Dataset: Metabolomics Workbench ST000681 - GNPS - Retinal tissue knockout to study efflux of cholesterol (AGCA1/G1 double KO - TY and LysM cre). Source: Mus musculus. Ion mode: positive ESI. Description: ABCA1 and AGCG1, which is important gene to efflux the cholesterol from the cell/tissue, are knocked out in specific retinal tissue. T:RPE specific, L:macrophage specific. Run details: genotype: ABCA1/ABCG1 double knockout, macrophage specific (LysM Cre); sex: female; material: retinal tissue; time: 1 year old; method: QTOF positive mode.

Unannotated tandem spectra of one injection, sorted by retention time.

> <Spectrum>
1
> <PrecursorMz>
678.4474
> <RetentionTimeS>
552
m/e,I(rel)
360.3541,100
361.3568,144
362.3585,64
363.3610,32
641.6328,529
642.6362,64
643.6367,999

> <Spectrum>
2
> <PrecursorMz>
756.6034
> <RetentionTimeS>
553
m/e,I(rel)
337.2421,39
355.2515,135
361.3559,22
362.3614,31
373.2623,31
641.6319,77
642.6391,28
643.6391,742
678.6819,23
696.5850,285
739.6078,24
745.6056,19
745.7378,130
756.6072,999

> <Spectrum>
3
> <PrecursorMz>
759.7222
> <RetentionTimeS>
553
m/e,I(rel)
102.0919,32
102.1286,23
337.2396,33
355.2530,230
373.2617,68
640.6328,37
641.6305,54
642.6367,24
643.6385,386
696.5823,460
745.7424,83
756.6078,999
759.7230,58

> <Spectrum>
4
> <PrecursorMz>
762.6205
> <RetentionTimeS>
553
m/e,I(rel)
184.0739,123
355.2535,83
640.6317,53
641.6329,24
643.6390,209
680.6198,999
696.5835,189
702.6048,66
756.6072,523
759.6061,80
759.7182,58
762.6132,923

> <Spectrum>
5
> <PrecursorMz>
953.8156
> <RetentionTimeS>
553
m/e,I(rel)
149.0233,33
184.0735,80
205.0846,58
279.1593,193
355.2522,20
360.3545,35
640.6302,391
643.6385,88
675.6631,119
680.6210,999
696.5858,86
702.6025,55
756.6041,238
759.5869,20
759.7243,29
762.6121,654

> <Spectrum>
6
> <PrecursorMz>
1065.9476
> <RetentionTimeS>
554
m/e,I(rel)
149.0242,131
167.0343,28
205.0863,80
279.1599,252
360.3520,94
391.2845,662
640.6285,999
643.6342,42
675.6651,312
680.6208,656
696.5946,40
702.6027,25
756.6031,166
762.6077,486
953.7852,58
1065.9390,171

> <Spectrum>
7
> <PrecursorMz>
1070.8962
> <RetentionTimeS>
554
m/e,I(rel)
279.1599,27
391.2831,185
413.2664,891
640.6266,319
675.6639,84
680.6200,999
756.6050,40
762.6104,109
953.7907,22
1065.9398,75
1070.8987,827

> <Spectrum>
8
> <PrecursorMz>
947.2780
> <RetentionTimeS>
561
m/e,I(rel)
59.0631,57
184.0737,13
279.0941,43
366.2643,505
947.2868,999

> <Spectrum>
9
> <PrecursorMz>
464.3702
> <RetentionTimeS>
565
m/e,I(rel)
59.0628,21
74.0978,999
88.1106,28
149.0262,21

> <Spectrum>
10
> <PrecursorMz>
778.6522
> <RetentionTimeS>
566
m/e,I(rel)
239.0602,39
255.0529,49
271.0493,78
289.0598,22
451.2158,21
464.3807,67
479.3066,36
491.3418,189
507.3361,40
580.5353,67
704.7126,21
721.4865,999
721.5804,70
721.6230,29
721.7174,55
731.5838,42
743.6194,557
760.6517,21
761.6344,221
778.6517,984

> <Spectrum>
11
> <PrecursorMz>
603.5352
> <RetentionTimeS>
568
m/e,I(rel)
121.1020,17
135.1191,19
137.1312,26
149.0237,112
197.0827,24
261.1248,21
261.1393,26
265.2515,24
599.5994,20
601.4224,26
601.5228,666
601.5781,20
601.6217,15
603.5306,999

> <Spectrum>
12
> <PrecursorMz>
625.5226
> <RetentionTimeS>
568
m/e,I(rel)
149.0231,28
197.0809,27
265.2524,28
339.2876,35
601.3980,21
601.5203,438
603.4302,67
603.5313,999
625.5168,232

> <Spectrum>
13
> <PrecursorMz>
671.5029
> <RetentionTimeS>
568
m/e,I(rel)
197.0835,38
265.2541,22
339.2873,49
601.4265,39
601.5213,432
601.6057,31
603.4365,104
603.5308,999
603.6307,23
625.5190,518
625.6334,71

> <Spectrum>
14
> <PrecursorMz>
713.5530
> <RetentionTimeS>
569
m/e,I(rel)
407.2484,23
579.5342,999
601.5160,101
603.5367,209
625.5228,75
694.5385,153
713.5488,39

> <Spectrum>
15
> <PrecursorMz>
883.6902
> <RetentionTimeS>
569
m/e,I(rel)
88.1131,35
197.0801,104
237.1126,22
245.1184,20
477.4577,22
577.4233,28
579.5372,117
579.5723,21
599.5596,21
601.5294,34
603.4272,25
627.5374,71
659.4908,22
691.6488,29
694.5289,37
697.4921,48
697.5446,29
713.5244,27
713.5847,23
763.5938,24
763.6268,32
764.6188,24
777.6174,30
777.6575,70
795.6306,438
812.5113,25
812.5416,26
812.6598,999
812.7447,25
833.5829,699
833.6935,70
833.7661,40

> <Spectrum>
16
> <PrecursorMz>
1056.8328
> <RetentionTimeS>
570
m/e,I(rel)
184.0735,90
197.0797,11
555.4733,9
579.5195,11
579.5456,18
601.5289,7
603.5407,7
625.5118,12
627.5409,18
697.5262,13
698.5139,6
713.5340,18
763.6165,12
777.6124,11
795.6301,82
796.4443,6
812.5565,8
812.6554,209
833.5001,10
833.5898,146
833.6624,8
833.7153,7
833.7750,9
865.7221,8
882.4905,14
882.5192,11
882.6508,12
882.7399,70
882.8193,10
883.4961,11
883.5455,10
883.5854,10
883.7334,153
883.8575,14
1053.4583,7
1056.8336,999

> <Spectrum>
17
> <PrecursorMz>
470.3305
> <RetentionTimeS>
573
m/e,I(rel)
59.0517,80
59.0621,22
87.0459,71
88.1134,40
117.0950,22
129.1410,12
132.1407,9
173.1245,10
175.1336,116
177.1121,10
203.1258,54
221.1443,12
233.1782,104
247.1297,12
291.2189,18
411.2497,22
425.3164,16
435.4076,22
453.3053,397
453.3481,33
453.3912,44
470.3316,999

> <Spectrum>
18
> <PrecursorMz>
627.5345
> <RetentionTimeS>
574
m/e,I(rel)
131.0853,8
147.1174,12
175.1336,43
220.1814,12
233.1769,34
251.1857,12
291.2233,11
301.1466,8
309.2384,20
310.2455,16
328.2575,11
341.3043,68
353.3414,25
353.3599,11
354.3453,43
367.3640,28
368.3597,38
453.3095,76
470.2499,47
470.3317,186
470.4150,12
470.4813,13
483.3534,162
500.2232,10
500.2567,14
500.3253,35
500.3797,345
500.4890,13
500.5080,37
508.5179,52
578.6024,17
592.6058,9
610.5199,16
610.5804,15
610.6353,16
627.5360,999

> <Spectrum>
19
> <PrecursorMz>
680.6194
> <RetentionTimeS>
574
m/e,I(rel)
341.3070,6
470.3364,8
483.3520,7
495.2658,18
500.3768,15
551.3304,24
607.3916,33
627.5345,138
663.4554,124
663.6665,10
678.4594,5
680.6213,999

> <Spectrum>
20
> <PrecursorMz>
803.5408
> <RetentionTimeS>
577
m/e,I(rel)
413.2665,999
577.5195,131
580.5400,28
721.4883,723
721.7178,29
743.4617,34
743.6249,20
785.7578,49
803.5383,427

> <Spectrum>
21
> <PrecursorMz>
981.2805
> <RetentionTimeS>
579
m/e,I(rel)
59.0626,41
149.0230,35
221.0821,18
225.0479,7
239.0955,26
240.0914,8
251.0461,9
279.0951,22
279.1653,8
281.0573,16
295.1134,9
299.0628,52
300.0624,22
313.1050,6
338.0185,8
355.0693,51
356.0675,20
359.0247,16
366.2626,180
369.1302,6
373.0695,5
380.2141,10
380.2765,233
380.3348,18
380.3907,13
415.0376,10
416.0263,7
429.0925,63
430.0918,50
489.0562,7
503.1102,38
504.0960,32
504.1198,18
921.6594,7
964.2277,7
981.2745,999

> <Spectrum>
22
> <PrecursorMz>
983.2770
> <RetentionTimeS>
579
m/e,I(rel)
239.0959,37
299.0630,54
300.0609,31
355.0701,55
356.0706,39
359.0242,26
366.2644,66
380.2799,86
429.0898,83
430.0864,77
503.1104,52
504.1085,63
981.2812,999
981.5502,23
981.6051,66
981.7703,475
983.2806,417

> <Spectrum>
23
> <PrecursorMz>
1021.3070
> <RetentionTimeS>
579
m/e,I(rel)
59.0625,55
184.0758,20
239.0930,21
299.0612,54
300.0671,20
355.0685,39
356.0712,48
366.2596,45
380.2827,63
429.0825,23
429.1043,20
430.0945,39
431.0830,27
503.1127,37
504.1093,64
506.1016,20
981.2812,999
981.5820,69
981.7720,469
981.8951,26
983.2829,880
983.4972,27
983.5880,24
983.6848,24
983.7798,295
983.8281,57
983.8848,62
1021.3074,754

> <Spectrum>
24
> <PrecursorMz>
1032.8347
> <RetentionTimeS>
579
m/e,I(rel)
184.0730,75
955.5735,5
981.2834,82
981.5846,5
981.7757,40
983.2805,72
983.7737,36
1021.3004,136
1021.7336,194
1021.8481,6
1021.9026,6
1029.5212,5
1032.8374,999

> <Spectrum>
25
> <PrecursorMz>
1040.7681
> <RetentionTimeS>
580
m/e,I(rel)
184.0728,24
695.5036,224
981.2778,26
983.2806,16
1021.3037,33
1021.7357,55
1023.7410,21
1032.8378,758
1040.7720,999

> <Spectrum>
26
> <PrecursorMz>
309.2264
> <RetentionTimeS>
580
m/e,I(rel)
59.0524,128
59.0621,41
133.0916,27
143.1170,334
143.1541,999
167.0822,20
167.1544,34
226.9944,61
248.9650,25
277.2203,38
292.2334,27
309.2226,216

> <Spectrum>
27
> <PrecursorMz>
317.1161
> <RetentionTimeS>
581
m/e,I(rel)
58.0722,13
59.0623,25
62.9853,18
88.1176,16
121.0991,32
127.0882,13
128.9494,40
143.1194,154
143.1536,457
157.0997,29
175.1302,46
176.1563,15
179.1002,16
180.0734,39
207.1364,25
208.1391,25
224.1652,17
226.9909,61
233.1780,44
244.0611,36
254.9331,37
274.9751,80
274.9876,48
277.2146,29
291.1920,82
292.1260,30
292.2587,30
292.9852,146
309.1050,31
309.1352,146
309.1613,61
309.1830,51
309.1993,34
309.2216,432
309.2423,99
317.1145,999

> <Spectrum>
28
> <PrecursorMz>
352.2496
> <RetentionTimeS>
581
m/e,I(rel)
59.0514,21
74.0981,999
115.0734,28
143.1198,20
292.9879,23
309.1775,32
309.2347,70
317.1139,186
317.1526,30
317.1914,70

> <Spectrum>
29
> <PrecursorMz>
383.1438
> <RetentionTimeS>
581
m/e,I(rel)
157.1021,21
301.1416,999
309.2253,41
317.1143,93
317.1720,24
317.1944,28
352.2437,212
352.3569,444
383.1414,37

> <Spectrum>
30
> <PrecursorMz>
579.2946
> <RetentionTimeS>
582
m/e,I(rel)
301.1412,999
383.3303,25
478.3879,194
579.2937,117

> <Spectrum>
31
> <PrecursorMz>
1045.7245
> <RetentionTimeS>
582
m/e,I(rel)
301.1407,999
478.3874,79
579.2870,136
579.5339,175

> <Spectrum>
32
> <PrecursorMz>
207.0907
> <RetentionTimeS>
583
m/e,I(rel)
149.0236,999
160.9601,24
181.9774,104
183.9754,62
205.0120,120

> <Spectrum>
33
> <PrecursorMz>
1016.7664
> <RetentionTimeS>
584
m/e,I(rel)
311.2438,20
495.4391,32
621.4866,196
623.5052,52
655.5660,56
671.4873,26
671.5131,33
695.5042,66
840.5441,26
840.5931,57
840.7062,232
840.7999,21
841.1558,88
949.7289,36
966.5966,21
966.7580,999
1016.7653,561

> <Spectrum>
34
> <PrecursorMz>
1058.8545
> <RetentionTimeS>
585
m/e,I(rel)
184.0732,62
621.4896,20
655.5632,6
671.5027,17
695.5061,14
840.5941,11
840.7109,26
841.1612,13
966.7492,140
1016.7616,159
1016.8948,5
1055.4725,6
1058.8510,999

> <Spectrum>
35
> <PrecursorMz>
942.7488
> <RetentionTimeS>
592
m/e,I(rel)
313.2729,20
413.2671,329
481.4240,16
495.4596,15
509.4559,34
523.4757,12
547.4762,10
597.4863,200
599.5026,70
621.4931,11
623.5073,81
669.5017,12
743.4559,29
754.5189,15
754.6942,108
803.5446,212
803.6863,14
803.7571,41
803.8159,10
847.6570,17
847.6879,28
859.7126,22
859.7438,15
877.7323,84
894.5892,27
894.7556,500
894.9009,14
895.2491,17
895.2824,17
925.7211,14
925.7816,10
942.7462,999

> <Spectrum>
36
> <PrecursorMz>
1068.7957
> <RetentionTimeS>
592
m/e,I(rel)
313.2697,22
413.2645,89
597.4863,140
599.5013,29
623.5042,87
669.4922,21
695.5062,36
723.5404,113
754.7191,28
803.5537,67
877.7338,30
894.7606,263
925.7208,25
942.6042,44
942.7581,999
1068.7961,953

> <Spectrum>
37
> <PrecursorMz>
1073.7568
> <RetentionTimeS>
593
m/e,I(rel)
413.2694,30
597.4824,55
623.5153,28
695.5085,32
723.5435,113
803.5485,51
894.7513,86
942.6545,34
942.7580,451
942.8854,26
1009.6832,22
1068.6373,88
1068.7959,999
1068.9686,44
1073.7587,566

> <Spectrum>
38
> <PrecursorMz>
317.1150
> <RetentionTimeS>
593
m/e,I(rel)
59.0647,22
60.0865,24
86.1014,18
128.9497,18
128.9598,54
141.0874,34
151.0540,23
151.1095,23
156.1114,12
169.0442,20
234.1156,14
237.1868,102
292.9822,97
293.0016,16
299.1604,33
317.1143,999

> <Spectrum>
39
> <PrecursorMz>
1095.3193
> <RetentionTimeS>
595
m/e,I(rel)
59.0629,20
299.0610,28
355.0706,75
429.0893,52
503.1056,45
863.6970,104
880.7178,226
1054.2936,999
1054.6370,28
1054.7053,25
1054.8212,115
1095.3257,358

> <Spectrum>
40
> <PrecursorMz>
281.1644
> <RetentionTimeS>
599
m/e,I(rel)
121.0288,34
122.0327,28
123.0339,28
149.0237,557
150.0271,815
151.0287,999
205.0858,28
206.0904,63
207.0917,150
281.1666,120
